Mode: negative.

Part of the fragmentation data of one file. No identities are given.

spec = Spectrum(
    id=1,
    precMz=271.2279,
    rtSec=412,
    msms=[(271.2279,100)]
)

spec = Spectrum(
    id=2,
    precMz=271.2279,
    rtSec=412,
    msms=[(59.0136,100),(271.2279,86)]
)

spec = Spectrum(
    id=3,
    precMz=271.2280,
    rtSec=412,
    msms=[(59.0136,67),(271.2282,100)]
)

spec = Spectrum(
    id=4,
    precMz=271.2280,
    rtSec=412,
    msms=[(59.0135,70),(271.2282,100)]
)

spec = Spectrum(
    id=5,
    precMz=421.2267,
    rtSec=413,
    msms=[(421.2268,100)]
)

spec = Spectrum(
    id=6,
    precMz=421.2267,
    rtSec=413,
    msms=[(80.9651,91),(421.2269,100)]
)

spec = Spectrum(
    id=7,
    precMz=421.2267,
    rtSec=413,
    msms=[(80.9652,83),(421.2268,100)]
)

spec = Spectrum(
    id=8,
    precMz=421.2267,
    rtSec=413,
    msms=[(112.9856,15),(115.9207,11),(116.9285,16),(134.8947,11),(271.2280,100),(272.2313,17),(293.1794,22),(297.2435,5),(325.1844,11),(341.2698,8),(355.2492,7),(356.2807,5),(362.2373,61),(363.2407,12),(371.3167,8),(397.2266,46),(398.2299,9),(421.2268,58)]
)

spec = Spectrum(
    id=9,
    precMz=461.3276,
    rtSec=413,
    msms=[(461.3275,100)]
)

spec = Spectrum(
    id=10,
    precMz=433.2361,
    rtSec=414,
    msms=[(433.2361,100)]
)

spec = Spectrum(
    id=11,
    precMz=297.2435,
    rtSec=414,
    msms=[(253.2179,10),(297.2434,100)]
)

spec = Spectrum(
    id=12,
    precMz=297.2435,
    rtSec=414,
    msms=[(297.2436,100)]
)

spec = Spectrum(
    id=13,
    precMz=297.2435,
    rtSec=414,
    msms=[(253.2174,12),(297.2432,100)]
)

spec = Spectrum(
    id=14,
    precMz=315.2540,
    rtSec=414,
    msms=[(315.2541,100)]
)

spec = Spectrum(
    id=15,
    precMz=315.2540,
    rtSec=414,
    msms=[(71.0136,47),(315.2544,100)]
)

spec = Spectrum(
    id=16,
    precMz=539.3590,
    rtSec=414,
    msms=[(59.0135,100),(159.0663,73),(275.2380,19),(539.3613,29)]
)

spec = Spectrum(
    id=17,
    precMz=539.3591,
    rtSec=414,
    msms=[(59.0136,32),(159.0665,41),(275.2382,12),(539.3604,100)]
)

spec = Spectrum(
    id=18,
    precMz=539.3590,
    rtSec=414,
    msms=[(59.0135,39),(159.0664,48),(275.2384,14),(539.3610,100)]
)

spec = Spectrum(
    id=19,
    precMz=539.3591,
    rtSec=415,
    msms=[(356.2809,100),(357.2842,22),(539.3592,16)]
)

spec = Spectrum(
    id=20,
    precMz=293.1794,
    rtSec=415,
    msms=[(96.9602,22),(293.1796,100)]
)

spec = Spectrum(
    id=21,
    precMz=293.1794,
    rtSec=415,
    msms=[(96.9602,23),(293.1797,100)]
)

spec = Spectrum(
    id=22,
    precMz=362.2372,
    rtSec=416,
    msms=[(362.2371,100)]
)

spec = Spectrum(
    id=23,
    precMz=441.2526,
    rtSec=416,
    msms=[(441.2527,100)]
)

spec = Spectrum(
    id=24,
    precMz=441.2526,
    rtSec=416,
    msms=[(96.9603,15),(397.3139,4),(441.2523,100)]
)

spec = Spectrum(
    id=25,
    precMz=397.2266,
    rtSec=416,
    msms=[(96.9602,15),(397.2270,100)]
)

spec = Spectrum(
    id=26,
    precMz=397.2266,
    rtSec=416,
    msms=[(96.9603,17),(397.2271,100)]
)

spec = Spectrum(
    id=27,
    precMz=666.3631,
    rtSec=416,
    msms=[(666.3633,100)]
)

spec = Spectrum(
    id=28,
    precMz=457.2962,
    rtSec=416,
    msms=[(367.3015,19),(457.2971,100)]
)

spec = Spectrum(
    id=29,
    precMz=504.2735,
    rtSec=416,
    msms=[(504.2733,100)]
)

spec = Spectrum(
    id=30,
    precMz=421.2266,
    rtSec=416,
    msms=[(80.9651,89),(421.2268,100)]
)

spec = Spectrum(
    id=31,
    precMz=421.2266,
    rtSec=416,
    msms=[(80.9652,79),(421.2263,100)]
)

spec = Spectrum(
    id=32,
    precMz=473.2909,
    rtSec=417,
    msms=[(473.2910,100)]
)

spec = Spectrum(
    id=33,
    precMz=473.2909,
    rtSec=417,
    msms=[(429.3015,10),(473.2912,100)]
)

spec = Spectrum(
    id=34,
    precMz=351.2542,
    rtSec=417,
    msms=[(351.2542,100)]
)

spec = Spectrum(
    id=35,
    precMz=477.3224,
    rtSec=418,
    msms=[(59.0135,31),(159.0665,100),(317.2487,16),(459.3142,10),(477.3254,87)]
)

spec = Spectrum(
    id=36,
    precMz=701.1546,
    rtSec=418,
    msms=[(112.9857,15),(115.9208,17),(116.9286,22),(134.8947,16),(351.2542,28),(356.2807,21),(362.2371,41),(433.2359,56),(441.2526,50),(473.2907,100),(474.2941,31),(477.3220,15),(504.2732,29),(562.3749,45),(563.3782,15),(664.4200,69),(665.4232,26),(666.3629,17)]
)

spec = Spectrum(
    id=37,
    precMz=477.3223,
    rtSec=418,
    msms=[(59.0135,30),(159.0661,100),(317.2486,14),(459.3134,9),(477.3253,80)]
)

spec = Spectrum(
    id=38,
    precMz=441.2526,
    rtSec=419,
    msms=[(112.9856,30),(115.9207,32),(116.9285,42),(134.8947,32),(136.8917,11),(307.2645,10),(325.1846,11),(351.2544,39),(356.2810,31),(362.2374,58),(363.2409,12),(365.2367,12),(386.2915,14),(421.2267,9),(429.3013,11),(433.2362,92),(434.2397,22),(441.2530,100)]
)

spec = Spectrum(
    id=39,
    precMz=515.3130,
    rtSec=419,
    msms=[(515.3129,100)]
)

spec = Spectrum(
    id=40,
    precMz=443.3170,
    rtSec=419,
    msms=[(441.3009,57),(443.3170,100)]
)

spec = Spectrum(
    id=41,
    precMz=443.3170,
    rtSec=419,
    msms=[(355.3015,10),(381.3206,21),(399.2887,100),(443.3165,97)]
)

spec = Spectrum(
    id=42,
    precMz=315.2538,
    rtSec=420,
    msms=[(315.2539,100)]
)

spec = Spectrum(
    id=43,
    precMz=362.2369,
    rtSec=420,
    msms=[(362.2373,100)]
)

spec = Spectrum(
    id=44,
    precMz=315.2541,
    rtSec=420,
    msms=[(72.9930,16),(315.2544,100)]
)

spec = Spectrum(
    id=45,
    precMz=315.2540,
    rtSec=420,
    msms=[(72.9929,34),(315.2544,100)]
)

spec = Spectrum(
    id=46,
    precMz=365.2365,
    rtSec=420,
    msms=[(362.2373,100),(363.2408,20),(365.2367,54)]
)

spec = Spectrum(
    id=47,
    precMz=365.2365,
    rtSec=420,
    msms=[(94.9808,13),(365.2368,100)]
)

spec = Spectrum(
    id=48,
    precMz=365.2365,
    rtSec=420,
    msms=[(94.9809,9),(152.9960,11),(321.2802,8),(365.2329,100)]
)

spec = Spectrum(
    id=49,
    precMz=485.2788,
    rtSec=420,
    msms=[(483.2733,6),(485.2788,100)]
)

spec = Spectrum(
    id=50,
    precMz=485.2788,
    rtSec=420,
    msms=[(96.9601,14),(485.2797,100)]
)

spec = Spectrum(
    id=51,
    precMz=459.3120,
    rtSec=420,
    msms=[(59.0135,4),(323.2747,13),(397.3147,4),(459.3146,100)]
)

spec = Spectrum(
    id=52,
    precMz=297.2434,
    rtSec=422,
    msms=[(59.0135,100),(297.2437,89)]
)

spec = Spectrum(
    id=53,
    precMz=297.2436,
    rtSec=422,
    msms=[(59.0136,55),(297.2438,100)]
)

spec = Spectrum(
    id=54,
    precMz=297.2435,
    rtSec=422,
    msms=[(297.2436,100)]
)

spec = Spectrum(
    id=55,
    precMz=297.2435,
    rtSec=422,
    msms=[(59.0135,48),(297.2437,100)]
)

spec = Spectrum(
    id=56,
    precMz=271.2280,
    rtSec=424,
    msms=[(271.2279,100)]
)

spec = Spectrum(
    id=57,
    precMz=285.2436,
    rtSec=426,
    msms=[(59.0135,48),(285.2436,100)]
)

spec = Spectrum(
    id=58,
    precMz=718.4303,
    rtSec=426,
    msms=[(718.4304,100)]
)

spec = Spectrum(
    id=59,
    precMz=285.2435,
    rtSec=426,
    msms=[(59.0135,100),(285.2439,90)]
)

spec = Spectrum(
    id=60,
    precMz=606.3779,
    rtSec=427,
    msms=[(606.3779,100)]
)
